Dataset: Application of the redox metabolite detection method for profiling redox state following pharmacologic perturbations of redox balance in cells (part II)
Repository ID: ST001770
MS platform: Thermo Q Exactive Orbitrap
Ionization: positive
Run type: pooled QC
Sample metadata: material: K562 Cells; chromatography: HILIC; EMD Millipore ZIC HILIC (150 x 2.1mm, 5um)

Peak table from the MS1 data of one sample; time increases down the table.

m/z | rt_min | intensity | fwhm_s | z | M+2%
196.126 | 5.10 | 3.4e4 | 11 | - | -
427.073 | 5.14 | 2.4e5 | 19 | 1 | -
262.164 | 5.14 | 2.0e5 | 26 | - | -
358.233 | 5.14 | 1.4e5 | 91 | - | -
403.305 | 5.14 | 6.7e4 | 9 | - | -
194.140 | 5.14 | 6.5e4 | 65 | - | -
149.117 | 5.14 | 6.5e4 | 30 | - | -
207.159 | 5.14 | 6.3e4 | 32 | - | -
268.103 | 5.14 | 5.5e4 | 41 | - | -
217.154 | 5.14 | 5.1e4 | 13 | - | -
684.201 | 5.14 | 5.1e4 | 19 | - | -
429.278 | 5.14 | 5.1e4 | 22 | - | -
324.216 | 5.14 | 5.0e4 | 32 | - | -
286.212 | 5.14 | 4.3e4 | 17 | - | -
465.376 | 5.14 | 4.2e4 | 13 | - | -
360.310 | 5.14 | 3.9e4 | 15 | - | -
157.097 | 5.14 | 3.5e4 | 22 | - | -
83.060 | 5.18 | 1.5e5 | 80 | - | -
178.086 | 5.18 | 1.3e5 | 17 | - | -
826.924 | 5.18 | 9.1e4 | 28 | - | -
193.133 | 5.18 | 7.6e4 | 100 | - | -
193.143 | 5.18 | 6.5e4 | 78 | - | -
424.945 | 5.18 | 6.0e4 | 17 | - | -
794.951 | 5.18 | 5.4e4 | 9 | - | -
171.100 | 5.18 | 5.2e4 | 26 | - | -
168.011 | 5.18 | 3.7e4 | 11 | - | -
408.970 | 5.21 | 4.3e5 | 28 | - | -
74.098 | 5.21 | 1.2e5 | 19 | - | -
148.097 | 5.21 | 1.2e5 | 13 | - | -
120.065 | 5.21 | 6.8e4 | 24 | - | -
137.046 | 5.21 | 6.2e4 | 11 | - | -
166.107 | 5.21 | 5.4e4 | 11 | - | -
139.112 | 5.21 | 4.9e4 | 30 | - | -
287.221 | 5.21 | 4.0e4 | 9 | - | -
163.133 | 5.25 | 2.0e5 | 263 | - | -
298.114 | 5.25 | 7.6e4 | 15 | - | -
98.984 | 5.25 | 4.9e4 | 26 | - | -
250.188 | 5.25 | 4.4e4 | 19 | - | -
126.066 | 5.28 | 1.5e5 | 15 | - | -
271.038 | 5.28 | 1.4e5 | 35 | - | -
652.030 | 5.28 | 1.3e5 | 52 | - | -
142.122 | 5.28 | 6.6e4 | 135 | - | -
191.110 | 5.28 | 6.2e4 | 45 | - | -
446.347 | 5.28 | 6.2e4 | 15 | - | -
352.320 | 5.28 | 6.2e4 | 35 | - | -
169.122 | 5.28 | 5.8e4 | 26 | - | -
150.027 | 5.28 | 5.5e4 | 41 | - | -
100.076 | 5.28 | 4.9e4 | 13 | - | -
270.217 | 5.28 | 4.0e4 | 9 | - | -
200.164 | 5.28 | 4.0e4 | 11 | - | -
203.102 | 5.32 | 3.1e5 | 17 | - | -
192.065 | 5.32 | 2.3e5 | 13 | - | -
279.158 | 5.32 | 2.1e5 | 263 | 1 | -
194.117 | 5.32 | 2.1e5 | 125 | - | -
122.096 | 5.32 | 2.1e5 | 84 | - | -
258.108 | 5.32 | 1.8e5 | 15 | - | -
244.190 | 5.32 | 1.7e5 | 260 | - | -
145.170 | 5.32 | 1.3e5 | 158 | - | -
186.076 | 5.32 | 1.0e5 | 19 | - | -
430.952 | 5.32 | 9.1e4 | 26 | - | -
114.055 | 5.32 | 7.3e4 | 45 | - | -
86.099 | 5.32 | 7.3e4 | 9 | - | -
166.053 | 5.32 | 7.2e4 | 9 | - | -
173.201 | 5.32 | 6.8e4 | 54 | - | -
154.086 | 5.32 | 6.8e4 | 37 | - | -
409.974 | 5.32 | 6.3e4 | 28 | - | -
735.570 | 5.32 | 6.1e4 | 15 | - | -
212.084 | 5.32 | 6.0e4 | 45 | - | -
111.092 | 5.32 | 5.7e4 | 28 | - | -
294.054 | 5.32 | 5.2e4 | 32 | - | -
560.414 | 5.32 | 4.7e4 | 11 | - | -
546.400 | 5.32 | 4.7e4 | 11 | - | -
468.298 | 5.32 | 4.6e4 | 22 | - | -
256.263 | 5.32 | 4.3e4 | 30 | - | -
370.233 | 5.36 | 4.6e5 | 15 | 1 | -
132.096 | 5.36 | 3.9e5 | 9 | - | -
144.102 | 5.36 | 3.1e5 | 15 | - | -
226.180 | 5.36 | 2.8e5 | 254 | - | -
132.107 | 5.36 | 2.5e5 | 9 | - | -
431.383 | 5.36 | 2.4e5 | 97 | - | -
134.106 | 5.36 | 1.9e5 | 13 | - | -
92.110 | 5.36 | 1.9e5 | 13 | - | -
245.149 | 5.36 | 1.6e5 | 17 | - | -
111.055 | 5.36 | 1.6e5 | 13 | - | -
156.077 | 5.36 | 1.6e5 | 19 | - | -
231.073 | 5.36 | 1.5e5 | 13 | - | -
789.617 | 5.36 | 1.5e5 | 62 | - | -
425.300 | 5.36 | 1.5e5 | 13 | - | -
133.099 | 5.36 | 1.5e5 | 13 | - | -
184.180 | 5.36 | 1.5e5 | 95 | - | -
129.066 | 5.36 | 1.4e5 | 13 | - | -
132.095 | 5.36 | 1.4e5 | 13 | - | -
187.107 | 5.36 | 1.2e5 | 15 | - | -
560.469 | 5.36 | 1.2e5 | 95 | - | -
132.142 | 5.36 | 9.7e4 | 11 | - | -
528.073 | 5.36 | 9.0e4 | 13 | - | -
252.101 | 5.36 | 8.8e4 | 15 | - | -
136.076 | 5.36 | 8.4e4 | 19 | - | -
134.108 | 5.36 | 8.2e4 | 13 | - | -
228.123 | 5.36 | 7.7e4 | 74 | - | -
